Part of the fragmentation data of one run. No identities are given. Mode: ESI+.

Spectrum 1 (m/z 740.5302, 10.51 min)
397.2809   7%
419.2607   33%
420.2659   10%
436.2917   4%
460.2875   22%
461.2886   6%
679.5331   11%
680.5411   4%
699.5034   3%
700.5062   2%
701.5151   22%
702.5175   10%
703.5335   3%
720.5649   4%
737.4888   2%
737.5627   8%
738.5737   18%
740.5305   100%

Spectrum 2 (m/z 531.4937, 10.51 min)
121.0662   5%
277.2202   8%
278.2253   4%
529.3826   5%
531.4945   100%

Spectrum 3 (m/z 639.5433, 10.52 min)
109.1030   10%
149.1334   11%
167.1099   11%
175.1506   12%
195.1404   11%
215.1816   14%
221.1529   9%
243.2141   9%
247.1771   11%
249.1886   13%
275.2036   10%
283.2663   54%
325.2184   12%
339.2776   14%
355.2672   12%
357.2825   100%
358.2861   30%
605.4573   13%

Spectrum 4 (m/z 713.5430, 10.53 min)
309.2622   1%
337.2537   1%
355.2685   1%
357.2827   1%
413.1990   1%
419.2591   2%
430.2981   1%
601.4215   1%
674.4924   1%
675.5040   3%
676.5091   1%
713.5417   100%

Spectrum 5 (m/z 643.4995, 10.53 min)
284.2722   1%
357.2835   1%
358.2924   1%
605.4583   1%
606.4603   1%
641.3732   1%
641.4457   1%
643.4996   100%

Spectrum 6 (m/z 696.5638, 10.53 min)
135.1180   9%
158.0827   17%
201.1652   15%
215.1800   15%
217.2003   8%
252.1648   9%
306.2121   8%
321.2613   12%
323.2792   33%
324.2793   14%
339.2721   32%
341.2892   52%
342.2943   12%
414.3044   100%
415.3083   20%
416.3207   79%
417.3244   27%
419.2601   35%

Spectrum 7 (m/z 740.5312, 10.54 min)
419.2581   25%
420.2636   9%
436.2858   15%
437.2985   3%
460.2860   16%
461.2878   3%
675.5048   5%
679.5297   5%
699.5047   8%
700.5026   4%
701.5142   25%
702.5196   13%
703.5202   6%
720.5618   22%
721.5634   11%
737.5619   8%
738.5718   100%
740.5299   70%

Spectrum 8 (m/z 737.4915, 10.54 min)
82.9457   8%
419.2581   100%
420.2650   18%
436.2859   40%
437.2891   13%
460.2842   28%
675.4886   8%
676.5125   8%
677.5130   13%
678.5261   10%
679.5311   17%
699.5014   91%
700.5071   51%
701.5145   79%
702.5219   29%
703.5212   13%
720.5596   54%
721.5645   23%

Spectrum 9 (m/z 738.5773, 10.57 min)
80.9490   7%
419.2574   55%
420.2585   10%
436.2882   13%
437.2904   8%
460.2851   35%
461.2910   7%
677.5063   7%
679.5391   10%
699.5048   44%
700.5080   32%
701.5200   76%
702.5184   40%
720.5610   27%
721.5703   17%
736.4935   7%
736.5626   12%
738.5768   100%

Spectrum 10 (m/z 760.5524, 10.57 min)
419.2573   10%
476.2848   2%
699.5009   13%
700.5062   7%
701.5164   17%
702.5248   5%
719.5259   4%
757.4792   100%
757.5670   26%
758.4814   46%
758.5607   12%
760.5567   36%

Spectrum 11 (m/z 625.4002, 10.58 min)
331.9598   2%
393.9745   3%
455.9961   3%
475.9995   3%
477.9963   5%
540.0139   14%
558.0204   4%
622.0373   100%
623.0413   27%
625.4006   70%

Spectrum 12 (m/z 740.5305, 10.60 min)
80.9486   12%
325.2207   5%
419.2572   63%
420.2612   19%
460.2828   18%
461.2937   6%
669.4321   6%
679.5476   10%
700.4878   6%
701.5147   75%
702.5230   36%
703.5182   14%
720.5695   6%
721.5677   6%
737.5074   6%
737.5683   5%
738.5723   40%
740.5335   100%

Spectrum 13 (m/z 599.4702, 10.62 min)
158.9638   3%
596.4531   2%
597.3319   2%
597.5062   5%
599.4722   100%

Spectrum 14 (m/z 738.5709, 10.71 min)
454.2984   6%
669.4311   8%
701.5184   7%
702.5181   3%
735.4910   4%
735.5567   4%
738.5765   100%

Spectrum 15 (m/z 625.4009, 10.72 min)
393.9758   4%
455.9923   4%
475.9992   4%
477.9984   6%
540.0106   13%
558.0237   5%
622.0355   100%
623.0394   25%
625.4008   95%

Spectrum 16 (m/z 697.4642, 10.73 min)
80.9492   30%
82.9458   9%
199.1555   5%
201.1650   10%
203.1463   7%
215.1844   6%
339.2691   7%
414.3058   22%
415.3077   7%
416.3178   6%
460.2874   9%
639.5047   100%
640.5070   39%
641.5045   10%
642.5140   5%
695.5253   20%

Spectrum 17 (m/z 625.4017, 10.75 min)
393.9752   3%
413.9846   3%
455.9909   3%
475.9981   3%
477.9943   5%
540.0148   13%
558.0264   6%
622.0378   100%
623.0410   25%
625.4017   94%

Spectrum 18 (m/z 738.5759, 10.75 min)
80.9487   1%
414.3018   1%
417.2418   3%
454.2980   3%
455.3058   1%
663.5480   3%
664.5362   1%
669.4284   3%
675.5072   1%
676.5070   1%
679.5399   3%
680.5396   1%
701.5170   7%
702.5255   2%
703.5298   1%
720.5648   1%
721.5612   1%
738.5748   100%

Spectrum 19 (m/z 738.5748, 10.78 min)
80.9490   2%
395.2629   1%
417.2422   5%
419.2661   2%
436.2887   1%
454.2997   3%
455.3133   1%
663.5458   3%
664.5438   2%
669.4291   1%
679.5364   4%
680.5425   2%
701.5190   15%
702.5206   7%
703.5211   2%
720.5649   2%
721.5660   1%
738.5734   100%

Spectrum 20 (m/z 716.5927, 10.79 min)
147.1194   5%
158.0831   5%
163.1509   4%
213.1665   4%
215.1829   8%
229.1601   4%
229.1973   4%
243.2156   4%
304.1938   4%
321.2637   16%
322.2636   5%
339.2723   25%
340.2783   6%
414.3052   79%
415.3076   22%
675.5022   12%
713.4545   100%
714.4570   51%

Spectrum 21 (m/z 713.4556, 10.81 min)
80.9495   3%
161.1337   2%
163.1487   2%
215.1817   3%
229.1599   4%
229.1962   2%
321.2635   3%
339.2732   10%
340.2723   3%
414.3034   24%
415.3163   4%
419.2597   3%
653.5214   6%
654.5230   2%
675.5003   17%
676.5070   8%
677.5020   2%
713.4537   100%

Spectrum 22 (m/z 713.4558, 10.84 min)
82.9472   1%
149.1352   1%
229.1615   1%
243.2113   1%
255.2127   2%
321.2634   2%
339.2701   4%
413.1991   2%
414.3044   7%
415.3094   1%
419.2598   2%
420.2573   1%
653.5201   2%
654.5132   2%
675.4969   8%
676.5082   3%
710.1768   2%
713.4542   100%

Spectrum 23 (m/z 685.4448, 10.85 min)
684.5346   1%
685.4442   100%
685.5490   2%

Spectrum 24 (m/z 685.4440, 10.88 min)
685.4443   100%
685.5455   1%

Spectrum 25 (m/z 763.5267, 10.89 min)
101.0718   100%
102.0747   4%
327.2294   2%
419.2618   12%
607.4775   2%
679.5316   4%
680.5452   2%
701.4222   2%
701.5173   42%
702.5222   30%
703.5204   9%
759.5703   4%
760.4787   7%
760.5894   32%
761.4843   5%
761.5857   17%

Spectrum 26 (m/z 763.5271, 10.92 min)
101.0717   100%
158.9671   6%
419.2572   57%
420.2652   20%
477.2126   5%
679.5295   6%
701.5157   45%
702.5230   28%
703.5269   24%
704.5209   7%
704.5459   8%
759.5902   7%
760.5826   38%
761.4863   25%
761.5862   15%

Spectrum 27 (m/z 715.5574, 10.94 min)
255.2139   2%
357.2876   3%
413.2018   3%
713.4536   95%
715.5570   100%

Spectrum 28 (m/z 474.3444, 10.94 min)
208.0453   15%
209.0520   6%
471.3342   5%
472.3467   2%
474.3458   100%

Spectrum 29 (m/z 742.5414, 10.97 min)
80.9519   1%
397.2738   1%
419.2599   8%
420.2633   2%
460.2861   17%
461.2875   5%
462.2907   1%
607.4793   1%
681.5457   3%
682.5449   1%
701.5205   2%
703.5308   2%
704.5375   2%
740.5258   1%
742.5447   100%

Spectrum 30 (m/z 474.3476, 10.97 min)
208.0437   18%
209.0509   7%
471.3332   6%
474.3443   100%

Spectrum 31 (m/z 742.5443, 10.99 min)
419.2557   1%
460.2849   19%
461.2893   6%
462.2956   1%
740.5106   1%
742.5458   100%

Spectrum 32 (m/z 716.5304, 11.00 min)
460.2860   23%
461.2899   6%
462.2890   1%
713.4515   39%
714.4572   20%
716.5278   100%

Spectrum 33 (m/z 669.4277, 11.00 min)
76.0404   2%
121.1027   2%
133.1037   2%
135.1184   3%
149.1348   2%
158.0821   3%
175.1508   3%
177.1295   4%
187.1518   2%
213.1668   2%
311.2986   2%
323.2779   18%
324.2818   4%
341.2888   25%
342.2916   4%
416.3203   41%
417.3249   11%
669.4270   100%

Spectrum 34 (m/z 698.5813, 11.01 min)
135.1192   5%
149.1340   7%
189.1651   5%
205.1585   4%
213.1641   5%
217.1972   6%
227.1836   6%
252.1671   5%
266.1786   4%
323.2780   44%
324.2822   10%
334.2435   4%
341.2884   59%
342.2886   17%
416.3220   100%
417.3232   39%
418.3290   4%
695.5561   8%

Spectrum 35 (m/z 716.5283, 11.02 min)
460.2855   26%
461.2905   10%
462.2906   2%
713.3592   1%
713.4539   30%
714.4585   15%
716.5281   100%

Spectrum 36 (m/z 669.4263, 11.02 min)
76.0403   3%
147.1188   3%
149.1336   4%
163.1506   4%
177.1292   4%
187.1495   3%
191.1452   4%
203.1800   3%
205.1604   2%
213.1638   3%
252.1645   3%
323.2782   20%
324.2820   5%
341.2887   24%
342.2931   4%
416.3209   40%
417.3247   9%
669.4272   100%

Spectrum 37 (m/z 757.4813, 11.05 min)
472.2386   5%
641.5176   3%
701.5210   7%
702.5177   3%
755.1898   2%
755.5372   3%
757.4788   100%

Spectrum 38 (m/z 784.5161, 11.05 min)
187.0392   7%
460.2851   7%
701.5288   5%
713.4454   7%
714.4538   5%
716.5261   100%
717.5316   64%
718.5360   14%
780.9868   5%
781.2015   5%
781.4921   6%
782.2036   6%
784.5272   5%

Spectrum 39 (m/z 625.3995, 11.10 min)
331.9609   1%
393.9756   3%
413.9822   2%
475.9996   2%
477.9948   3%
540.0114   10%
541.0131   2%
558.0234   4%
622.0352   66%
623.0383   18%
625.3986   100%

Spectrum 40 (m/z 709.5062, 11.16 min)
90.9758   4%
133.0874   3%
641.5177   100%
642.5214   46%
643.5245   9%
706.9751   3%
707.1796   6%
707.4587   4%

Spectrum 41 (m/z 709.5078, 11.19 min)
90.9753   4%
277.2194   7%
641.5158   100%
642.5218   31%
643.5308   5%
706.4934   4%
707.1772   8%
707.4824   6%

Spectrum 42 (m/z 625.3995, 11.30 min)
455.9913   1%
477.9980   2%
540.0107   7%
558.0279   3%
559.5227   3%
622.0345   68%
623.0367   15%
623.5250   2%
625.3978   100%

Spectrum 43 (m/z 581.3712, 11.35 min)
282.2831   1%
301.2137   26%
302.2197   4%
327.2306   42%
328.2320   7%
329.2348   1%
581.3718   100%

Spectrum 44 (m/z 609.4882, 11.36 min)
327.2299   100%
328.2340   19%
329.2368   3%
609.4880   44%

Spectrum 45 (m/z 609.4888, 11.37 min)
327.2299   100%
328.2339   19%
609.4875   37%

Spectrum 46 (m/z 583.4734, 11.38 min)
301.2139   31%
302.2186   8%
327.2299   54%
328.2340   10%
581.3713   100%
583.4725   24%

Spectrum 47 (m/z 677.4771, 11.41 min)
327.2304   84%
328.2334   12%
329.2397   2%
339.1862   4%
609.4869   100%
610.4930   44%
611.4920   9%
612.5056   2%

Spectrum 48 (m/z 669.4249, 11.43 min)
80.9486   1%
327.2304   16%
328.2346   3%
583.4802   1%
587.4984   1%
609.4871   17%
610.4898   4%
611.4896   1%
669.4239   100%

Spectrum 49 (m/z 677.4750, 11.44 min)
327.2299   100%
328.2325   23%
329.2411   4%
339.1884   3%
609.4886   94%
610.4896   49%
611.4938   7%
675.4389   2%

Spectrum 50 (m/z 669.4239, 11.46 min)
327.2288   16%
328.2365   2%
587.5010   1%
609.4852   17%
610.4899   5%
611.4883   1%
669.4232   100%

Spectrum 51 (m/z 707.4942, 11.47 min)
87.0444   4%
89.0609   5%
165.0900   5%
277.2209   4%
419.2596   10%
420.2583   9%
575.0741   3%
581.3737   4%
583.4706   3%
625.4000   5%
704.5375   31%
705.0035   5%
705.5321   16%
707.4954   100%

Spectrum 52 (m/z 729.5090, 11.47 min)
327.2310   5%
581.3729   4%
609.4998   6%
669.4154   6%
685.4474   7%
686.4498   6%
713.4406   4%
727.0051   4%
729.5087   100%

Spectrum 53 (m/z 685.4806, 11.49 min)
216.9197   4%
617.5156   11%
618.5237   4%
625.3983   4%
626.4031   5%
682.4724   10%
682.9749   9%
683.4351   5%
685.4775   100%

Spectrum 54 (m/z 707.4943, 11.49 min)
363.1781   5%
411.8200   6%
537.3422   5%
581.3734   6%
625.4048   6%
704.5385   25%
704.9946   5%
705.5474   9%
707.4940   100%

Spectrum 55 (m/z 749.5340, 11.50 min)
327.2310   10%
328.2345   6%
329.2367   4%
419.2554   14%
609.4928   4%
610.4865   14%
617.5156   5%
669.4280   5%
703.4495   4%
703.5306   100%
704.5355   46%
705.5363   18%
706.5371   5%

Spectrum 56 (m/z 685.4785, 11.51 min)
226.9535   4%
617.5119   31%
618.5145   16%
685.4796   100%

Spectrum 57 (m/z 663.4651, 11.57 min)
226.9550   7%
277.2160   5%
327.2277   22%
328.2308   8%
581.3651   5%
597.5064   6%
609.4755   8%
661.4655   6%
663.4664   100%

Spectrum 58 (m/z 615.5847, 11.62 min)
615.5844   100%

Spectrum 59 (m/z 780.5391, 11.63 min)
226.9541   5%
277.2166   6%
327.2307   7%
419.2597   4%
609.4897   3%
643.5280   8%
713.4470   12%
780.5397   100%

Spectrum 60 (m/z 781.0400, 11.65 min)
617.5202   7%
618.5198   3%
643.5311   11%
669.4316   6%
713.4579   7%
714.4594   3%
757.4785   4%
781.0432   100%

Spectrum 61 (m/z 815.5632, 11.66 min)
277.2241   4%
643.5292   4%
644.5309   6%
757.4689   4%
780.5361   13%
781.0402   8%
815.5626   100%

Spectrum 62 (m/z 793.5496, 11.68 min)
177.1139   3%
233.1950   6%
581.3676   3%
625.3971   6%
643.5066   3%
644.5402   5%
669.4205   3%
713.4547   8%
730.5103   4%
759.5192   3%
793.5493   100%

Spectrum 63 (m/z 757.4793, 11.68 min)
233.1874   3%
259.2068   3%
581.3598   4%
617.5128   3%
618.5330   4%
625.4031   4%
669.4282   4%
713.4384   5%
757.4771   100%

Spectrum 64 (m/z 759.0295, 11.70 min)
121.0664   2%
147.0817   2%
233.1951   2%
489.1218   2%
581.3725   2%
597.4776   2%
625.4033   3%
669.4241   5%
693.5406   2%
713.4385   2%
715.4545   2%
757.4052   4%
757.4736   75%
759.0278   100%

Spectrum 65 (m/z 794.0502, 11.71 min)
234.1931   4%
277.2216   3%
537.3480   3%
625.3987   4%
643.5198   5%
713.4522   12%
714.4523   3%
758.5210   7%
759.0145   3%
759.0580   3%
794.0493   100%

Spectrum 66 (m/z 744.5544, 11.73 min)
460.2821   22%
461.2843   5%
462.2825   1%
741.5490   1%
744.5544   100%

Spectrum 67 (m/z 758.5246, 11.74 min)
158.9639   3%
408.2118   3%
625.3928   3%
758.5230   100%

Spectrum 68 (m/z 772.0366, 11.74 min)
277.2182   3%
278.2181   2%
460.2823   2%
625.3929   5%
643.5288   4%
669.4218   4%
713.4468   3%
714.4451   2%
736.5016   5%
770.0731   2%
772.0364   100%

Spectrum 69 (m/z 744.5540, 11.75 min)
460.2832   24%
461.2890   7%
462.2892   1%
581.3741   1%
625.3878   1%
669.4324   1%
744.5548   100%

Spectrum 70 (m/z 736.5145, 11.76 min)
581.3691   2%
625.3994   2%
669.4254   4%
713.4418   2%
736.5142   100%

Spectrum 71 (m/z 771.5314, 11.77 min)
277.2183   3%
581.3694   3%
669.4283   3%
670.4362   3%
713.4501   4%
736.5098   3%
757.4742   3%
771.5345   100%

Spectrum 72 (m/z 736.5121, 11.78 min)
226.9517   3%
228.1037   2%
233.1895   2%
581.3716   4%
625.3943   2%
669.4219   4%
670.4321   3%
713.4511   3%
714.2700   2%
736.5129   100%

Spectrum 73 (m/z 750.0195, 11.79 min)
90.9775   3%
216.9252   3%
233.1961   2%
277.2177   4%
461.2818   4%
537.3491   3%
581.3531   4%
625.3907   6%
626.3995   3%
669.4233   8%
670.4276   3%
713.4407   4%
714.4783   2%
746.5595   15%
747.5734   4%
750.0222   100%

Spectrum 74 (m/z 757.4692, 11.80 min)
449.2996   4%
757.4754   100%

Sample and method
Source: Homo sapiens
Acquired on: maXis
Preparation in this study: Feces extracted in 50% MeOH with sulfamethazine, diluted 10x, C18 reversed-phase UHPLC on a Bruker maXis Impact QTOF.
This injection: method: C18 RP-UHPLC, Bruker maXis Impact; treatment: with buffer; clinical group: HIV infection with opioid and methamphetamine addiction; extract: 50% methanol; material: feces
Project: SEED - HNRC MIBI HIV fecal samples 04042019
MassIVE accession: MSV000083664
